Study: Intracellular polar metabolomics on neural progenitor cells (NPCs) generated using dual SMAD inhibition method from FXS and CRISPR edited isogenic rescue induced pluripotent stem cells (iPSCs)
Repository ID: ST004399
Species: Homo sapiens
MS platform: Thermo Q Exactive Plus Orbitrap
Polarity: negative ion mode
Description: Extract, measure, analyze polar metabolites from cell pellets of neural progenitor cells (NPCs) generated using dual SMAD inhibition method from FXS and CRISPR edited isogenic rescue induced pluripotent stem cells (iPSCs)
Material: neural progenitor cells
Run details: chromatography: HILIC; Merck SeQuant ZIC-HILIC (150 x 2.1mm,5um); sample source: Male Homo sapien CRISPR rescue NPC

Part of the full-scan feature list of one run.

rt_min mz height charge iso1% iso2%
13.90 189.078 2.9e5 - - -
13.90 172.062 2.7e5 - - -
13.90 116.024 2.0e5 - - -
13.90 201.078 1.8e5 - - -
13.90 158.046 1.7e5 - - -
13.90 108.038 1.5e5 - - -
13.90 213.089 1.4e5 - - -
13.90 174.066 1.4e5 - - -
13.90 120.019 1.3e5 - - -
13.90 178.061 1.3e5 - - -
13.90 161.082 1.2e5 - - -
13.90 199.062 1.1e5 - - -
13.90 211.073 9.8e4 - - -
13.90 142.040 9.7e4 - - -
13.90 164.082 9.3e4 - - -
13.90 212.094 9.2e4 - - -
13.90 169.051 8.5e4 - - -
13.90 137.046 8.3e4 - - -
13.90 191.093 8.0e4 - - -
13.90 213.078 7.9e4 - - -
13.90 185.046 7.7e4 - - -
13.90 117.045 6.7e4 - - -
13.90 196.928 6.6e4 - - -
13.90 188.093 6.6e4 - - -
13.90 96.044 6.6e4 - - -
13.90 217.073 6.6e4 - - -
13.90 182.046 6.5e4 - - -
13.93 119.060 1.2e5 - - -
13.93 156.056 1.0e5 - - -
13.93 89.013 1.0e5 - - -
13.93 204.088 9.5e4 - - -
13.93 122.975 8.8e4 - - -
13.93 203.093 8.3e4 - - -
13.93 176.082 6.7e4 - - -
13.97 118.021 7.6e4 - - -
13.97 91.039 6.8e4 - - -
14.00 133.050 5.1e5 - - -
14.00 165.077 9.0e4 - - -
14.00 177.041 7.9e4 - - -
14.00 100.003 7.3e4 - - -
14.02 108.019 4.0e5 - - -
14.02 173.046 2.5e5 - - -
14.02 94.003 1.5e5 - - -
14.02 132.019 1.1e5 - - -
14.02 110.043 1.0e5 - - -
14.02 135.019 1.0e5 - - -
14.02 162.030 9.6e4 - - -
14.02 98.035 8.7e4 - - -
14.02 117.045 7.8e4 - - -
14.02 153.030 7.5e4 - - -
14.02 130.035 7.5e4 - - -
14.02 136.039 7.3e4 - - -
14.02 203.057 6.8e4 - - -
14.02 217.073 6.6e4 - - -
14.05 94.971 7.3e4 - - -
14.07 188.093 6.9e4 - - -
14.07 154.050 6.6e4 - - -
14.10 210.078 1.4e5 - - -
14.10 205.073 1.0e5 - - -
14.10 135.067 9.4e4 - - -
14.10 170.046 7.9e4 - - -
14.12 164.046 2.0e5 - - -
14.12 94.976 1.3e5 - - -
14.14 74.992 1.3e5 - - -
14.17 139.937 2.4e5 - - -
14.17 196.928 7.7e4 - - -
14.29 133.050 6.0e5 - - -
14.29 171.067 5.8e5 - - -
14.29 130.040 5.3e5 1 11 -
14.29 90.008 5.1e5 - - -
14.29 105.045 5.1e5 - - -
14.29 159.067 4.9e5 - - -
14.29 175.062 4.6e5 - - -
14.29 108.019 4.6e5 - - -
14.29 124.051 4.3e5 - - -
14.29 150.066 4.2e5 - - -
14.29 147.067 3.9e5 - - -
14.29 186.078 3.6e5 - - -
14.29 119.024 3.3e5 - - -
14.29 187.062 3.1e5 - - -
14.29 144.056 2.5e5 - - -
14.29 173.046 2.4e5 - - -
14.29 177.077 2.4e5 - - -
14.29 198.078 2.3e5 - - -
14.29 116.024 2.2e5 - - -
14.29 138.066 2.1e5 - - -
14.29 214.073 2.0e5 - - -
14.29 138.030 1.9e5 - - -
14.29 152.046 1.9e5 - - -
14.29 173.082 1.8e5 - - -
14.29 158.046 1.8e5 - - -
14.29 114.018 1.8e5 - - -
14.29 94.003 1.7e5 - - -
14.29 210.078 1.5e5 - - -
14.29 140.045 1.4e5 - - -
14.29 191.057 1.4e5 - - -
14.29 185.082 1.4e5 - - -
14.29 213.089 1.4e5 - - -
14.29 200.057 1.4e5 - - -
14.29 89.013 1.4e5 - - -
14.29 108.056 1.3e5 - - -
14.29 164.082 1.3e5 - - -
14.29 158.035 1.2e5 - - -
14.29 142.040 1.2e5 - - -
14.29 176.046 1.2e5 - - -
14.29 96.055 1.2e5 - - -
14.29 204.089 1.1e5 - - -
14.29 205.073 1.1e5 - - -
14.29 162.078 1.0e5 - - -
14.29 165.077 1.0e5 - - -
14.29 183.067 1.0e5 - - -
14.29 200.094 1.0e5 - - -
14.29 211.073 1.0e5 - - -
14.29 76.003 1.0e5 - - -
14.29 203.093 9.9e4 - - -
14.29 137.046 9.8e4 - - -
14.29 98.035 9.8e4 - - -
14.29 100.003 9.6e4 - - -
14.29 110.043 9.6e4 - - -
14.29 135.019 9.3e4 - - -
14.29 158.072 8.8e4 - - -
14.29 96.044 8.6e4 - - -
14.29 203.057 8.5e4 - - -
14.29 217.073 8.4e4 - - -
14.29 176.082 8.0e4 - - -
14.29 180.077 8.0e4 - - -
14.29 170.046 7.9e4 - - -
14.29 153.030 7.7e4 - - -
14.29 190.062 7.5e4 - - -
14.29 104.024 7.3e4 - - -
14.29 84.019 7.0e4 - - -
14.31 109.941 2.0e5 - - -
14.31 228.089 1.7e5 - - -
14.31 177.041 1.2e5 - - -
14.31 191.093 1.2e5 - - -
14.31 162.030 1.1e5 - - -
14.31 155.045 7.3e4 - - -
14.34 106.980 8.1e4 - - -
14.41 163.049 7.1e4 - - -
14.43 132.019 8.7e4 - - -
14.43 169.051 7.7e4 - - -
14.43 218.068 7.5e4 - - -
14.46 74.992 1.4e5 - - -
14.46 141.937 6.9e4 - - -
14.51 248.080 1.5e5 - - -
14.51 151.062 7.6e4 - - -
14.51 132.029 7.2e4 - - -
14.53 107.037 7.2e4 - - -
14.53 76.003 6.6e4 - - -
14.58 98.035 6.7e4 - - -
14.60 133.051 4.2e5 - - -
14.60 212.094 9.6e4 - - -
14.60 134.017 8.8e4 - - -
14.60 162.030 7.6e4 - - -
14.63 172.051 6.8e4 - - -
14.70 335.063 6.9e4 - - -
14.72 94.976 1.1e5 - - -
14.72 111.044 6.5e4 - - -
14.80 91.039 6.5e4 - - -
14.82 136.942 1.1e5 - - -
14.82 167.956 8.3e4 - - -
14.84 133.051 4.4e5 - - -
14.84 162.955 1.7e5 - - -
14.84 111.936 8.7e4 - - -
14.84 169.051 8.1e4 - - -
14.84 203.057 7.5e4 - - -
14.84 150.041 6.9e4 - - -
14.84 203.093 6.7e4 - - -
14.84 153.030 6.7e4 - - -
14.84 151.062 6.6e4 - - -
14.92 140.045 1.0e5 - - -
14.92 336.899 8.6e4 - - -
14.92 138.943 7.2e4 - - -
14.92 98.035 6.9e4 - - -
15.01 89.013 1.1e5 - - -
15.01 185.111 6.9e4 - - -
15.04 142.040 8.6e4 - - -
15.04 135.067 6.7e4 - - -
15.11 390.881 7.0e4 - - -
15.13 186.518 1.2e5 - - -
15.16 118.022 6.6e4 - - -
15.23 136.051 6.9e5 - - -
15.23 120.056 5.8e5 - - -
15.23 108.019 4.9e5 - - -
15.23 107.024 4.9e5 - - -
15.23 124.051 4.3e5 - - -
15.23 149.046 3.2e5 - - -
15.23 162.066 3.2e5 - - -
15.23 160.051 3.2e5 - - -
15.23 172.062 2.8e5 - - -
15.23 133.040 2.6e5 - - -
15.23 146.035 2.6e5 - - -
15.23 164.046 2.2e5 - - -
15.23 138.066 2.1e5 - - -
15.23 152.046 2.1e5 - - -
15.23 123.019 2.0e5 - - -
15.23 116.024 1.9e5 - - -
15.23 120.019 1.9e5 - - -
15.23 94.003 1.7e5 - - -
15.23 188.057 1.7e5 - - -
15.23 138.030 1.6e5 - - -
15.23 108.038 1.5e5 - - -
15.23 178.061 1.5e5 - - -
15.23 140.045 1.4e5 - - -
15.23 205.073 1.3e5 - - -
15.23 176.046 1.3e5 - - -
15.23 84.019 1.2e5 - - -
15.23 108.056 1.2e5 - - -
15.23 164.082 1.2e5 - - -
15.23 98.035 1.2e5 - - -
15.23 156.056 1.2e5 - - -
15.23 132.019 1.1e5 - - -
15.23 135.067 1.1e5 - - -
15.23 161.082 1.1e5 - - -
15.23 211.073 1.0e5 - - -
15.23 162.078 1.0e5 - - -
15.23 158.035 1.0e5 - - -
15.23 172.051 1.0e5 - - -
15.23 151.062 1.0e5 - - -
15.23 137.046 1.0e5 - - -
15.23 200.094 1.0e5 - - -
15.23 162.030 9.5e4 - - -
15.23 96.055 9.5e4 - - -
15.23 100.003 9.3e4 - - -
15.23 199.073 8.9e4 - - -
15.23 123.030 8.7e4 - - -
15.23 213.078 8.6e4 - - -
15.23 217.073 8.5e4 - - -
15.23 155.045 8.4e4 - - -
15.23 212.094 8.4e4 - - -
15.23 104.024 8.3e4 - - -
15.23 190.062 8.0e4 - - -
15.23 191.093 7.7e4 - - -
15.23 141.066 7.6e4 - - -
15.23 97.003 7.4e4 - - -
15.23 126.030 7.2e4 - - -
15.23 94.040 7.2e4 - - -
15.23 154.061 6.9e4 - - -
15.23 180.077 6.9e4 - - -
15.23 176.082 6.8e4 - - -
15.23 474.844 8.8e4 - - -
15.25 135.019 1.4e5 - - -
15.25 199.062 1.1e5 - - -
15.25 142.040 1.1e5 - - -
15.25 158.072 9.9e4 - - -
15.25 185.046 9.8e4 - - -
15.25 203.093 8.3e4 - - -
15.25 170.046 8.2e4 - - -
15.25 188.093 7.6e4 - - -
15.25 137.071 7.1e4 - - -
15.25 178.072 6.7e4 - - -
15.28 167.057 7.0e4 - - -
15.36 274.873 1.8e5 - - -
15.42 76.003 1.1e5 - - -
15.42 165.077 8.8e4 - - -
15.42 115.050 6.7e4 - - -
15.47 396.866 7.8e4 - - -
15.47 132.037 7.3e4 - - -
15.50 74.992 1.5e5 - - -
15.50 196.910 7.2e4 - - -
15.52 89.013 9.5e4 - - -
15.52 91.039 6.6e4 - - -
15.59 133.050 4.6e5 - - -
15.69 94.003 1.8e5 - - -
15.69 134.071 1.4e5 - - -
15.69 147.030 1.3e5 - - -
15.69 137.046 1.1e5 - - -
15.69 151.062 1.1e5 - - -
15.69 84.019 1.0e5 - - -
15.69 123.030 9.5e4 - - -
15.69 126.030 9.4e4 - - -
15.69 76.003 9.2e4 - - -
15.69 79.029 6.6e4 - - -
15.71 135.019 1.2e5 - - -
15.71 132.019 1.1e5 - - -
15.71 156.056 9.8e4 - - -
15.74 162.030 8.5e4 - - -
15.74 165.077 7.2e4 - - -
15.76 176.046 1.4e5 - - -
15.76 183.067 1.3e5 - - -
15.76 89.013 1.2e5 - - -
15.76 133.059 1.1e5 - - -
15.76 203.093 9.7e4 - - -
15.76 155.036 8.8e4 - - -
15.76 146.054 8.6e4 - - -
15.76 185.046 8.3e4 - - -
15.76 211.073 7.8e4 - - -
15.76 217.073 7.7e4 - - -
15.76 153.030 7.0e4 - - -
15.79 118.021 7.6e4 - - -
15.79 165.018 7.3e4 - - -
15.79 137.060 7.0e4 - - -
15.93 217.073 9.4e4 - - -
15.93 190.062 8.4e4 - - -
15.93 155.036 7.5e4 - - -
15.93 212.057 7.3e4 - - -
15.93 219.088 6.9e4 - - -
15.95 117.055 8.3e4 - - -
15.95 211.073 7.6e4 - - -
15.98 114.935 7.5e4 - - -
15.98 134.041 6.6e4 - - -
16.03 72.008 7.0e4 - - -
16.03 588.855 8.4e4 - - -
16.05 147.030 1.2e5 - - -
16.05 94.971 7.1e4 - - -
16.05 189.041 6.8e4 - - -
16.08 164.082 1.0e5 - - -
16.08 158.071 9.7e4 - - -
16.08 115.029 8.4e4 - - -
16.08 170.046 7.9e4 - - -
16.08 640.836 2.8e5 - - -
16.10 563.858 3.1e5 - - -
16.17 104.024 9.3e4 - - -
16.17 149.054 7.6e4 - - -
16.17 94.040 7.2e4 - - -
16.20 182.046 6.5e4 - - -
16.29 185.111 7.0e4 - - -
16.29 163.049 6.7e4 - - -
16.32 123.030 8.6e4 - - -
16.32 153.066 7.2e4 - - -
16.34 218.068 6.9e4 - - -
16.36 157.013 7.0e4 - - -
16.41 147.030 1.6e5 - - -
